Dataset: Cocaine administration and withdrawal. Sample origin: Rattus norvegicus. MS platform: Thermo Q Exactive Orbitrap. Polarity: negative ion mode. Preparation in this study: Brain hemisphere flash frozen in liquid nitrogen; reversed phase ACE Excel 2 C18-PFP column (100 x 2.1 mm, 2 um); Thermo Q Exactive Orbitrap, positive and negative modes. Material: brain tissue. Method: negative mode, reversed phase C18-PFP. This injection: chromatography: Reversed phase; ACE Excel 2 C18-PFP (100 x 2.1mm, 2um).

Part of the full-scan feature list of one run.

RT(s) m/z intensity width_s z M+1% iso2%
39 812.7 2.4e4 2 - - -
39 429.9 2.4e4 4 - - -
39 546.0 2.4e4 3 - - -
39 691.0 2.3e4 4 - - -
39 711.0 2.3e4 2 - - -
39 635.1 2.3e4 2 - - -
39 707.9 2.3e4 4 1 63 -
39 672.8 2.3e4 4 - - -
39 497.9 2.2e4 3 - - -
39 826.8 2.2e4 4 - - -
39 920.0 2.2e4 4 1 93 -
39 667.8 2.2e4 4 - - -
39 741.9 2.2e4 7 - - -
39 501.8 2.2e4 5 - - -
39 925.2 2.1e4 3 - - -
39 755.9 2.1e4 4 - - -
39 435.0 2.1e4 2 - - -
39 994.5 2.1e4 2 - - -
39 753.8 2.0e4 3 - - -
39 600.9 2.0e4 4 - - -
39 153.1 2.0e4 5 - - -
39 535.8 2.0e4 4 - - -
39 510.9 2.0e4 4 - - -
39 949.5 2.0e4 3 - - -
39 719.2 2.0e4 2 - - -
39 819.9 1.9e4 5 - - -
39 981.9 1.9e4 4 - - -
39 858.6 1.9e4 3 - - -
39 494.9 1.9e4 4 - - -
39 610.9 1.9e4 6 - - -
39 716.9 1.9e4 3 - - -
39 614.8 1.8e4 4 - - -
39 288.0 1.8e4 4 - - -
39 755.0 1.8e4 6 - - -
39 623.0 1.8e4 4 - - -
39 576.9 1.7e4 5 - - -
39 674.9 1.7e4 5 - - -
39 699.7 1.5e4 6 - - -
39 922.8 1.5e4 4 - - -
39 541.0 1.3e4 4 - - -
39 283.0 4.9e4 3 - - -
39 393.2 4.4e4 2 - - -
39 400.1 4.2e4 3 - - -
39 284.1 3.9e4 3 - - -
39 416.0 3.9e4 2 - - -
39 875.2 3.9e4 2 - - -
39 489.0 3.8e4 3 1 42 -
39 571.9 3.7e4 3 1 56 -
39 423.1 3.5e4 3 - - -
39 803.2 3.5e4 3 1 51 -
39 681.8 3.4e4 2 - - -
39 291.1 3.3e4 2 - - -
39 442.0 3.3e4 4 - - -
39 269.0 3.1e4 3 - - -
39 307.1 3.0e4 5 - - -
39 817.4 2.9e4 3 - - -
39 698.1 2.8e4 4 1 68 -
39 589.0 2.8e4 2 - - -
39 844.6 2.7e4 7 - - -
39 894.8 2.7e4 5 - - -
39 563.7 2.7e4 5 - - -
39 814.8 2.7e4 3 - - -
39 417.8 2.7e4 2 - - -
39 424.0 2.6e4 4 - - -
39 668.9 2.6e4 3 - - -
39 739.5 2.6e4 3 - - -
39 644.0 2.5e4 4 1 62 -
39 474.1 2.5e4 3 - - -
39 525.9 2.5e4 5 - - -
39 759.2 2.4e4 4 - - -
39 517.7 2.4e4 4 - - -
39 527.1 2.4e4 2 - - -
39 588.1 2.4e4 4 - - -
39 595.9 2.4e4 3 - - -
39 824.9 2.4e4 3 - - -
39 594.8 2.3e4 4 - - -
39 684.9 2.2e4 4 - - -
39 633.0 2.2e4 3 - - -
39 819.0 2.2e4 3 - - -
39 731.8 2.2e4 3 - - -
39 597.9 2.2e4 3 - - -
39 513.9 2.1e4 4 - - -
39 485.7 2.1e4 2 - - -
39 871.1 2.1e4 4 - - -
39 492.9 2.1e4 4 - - -
39 952.9 2.1e4 3 - - -
39 883.8 2.1e4 5 1 80 -
39 591.0 2.1e4 4 - - -
39 617.0 2.1e4 4 - - -
39 664.9 2.0e4 2 - - -
39 626.7 1.9e4 2 - - -
39 989.2 1.9e4 4 - - -
39 638.9 1.9e4 4 - - -
39 579.7 1.9e4 3 - - -
39 886.6 1.9e4 6 - - -
39 559.7 1.9e4 5 - - -
39 918.9 1.8e4 5 - - -
39 939.9 1.8e4 7 - - -
39 480.9 1.7e4 3 - - -
39 833.8 1.7e4 7 - - -
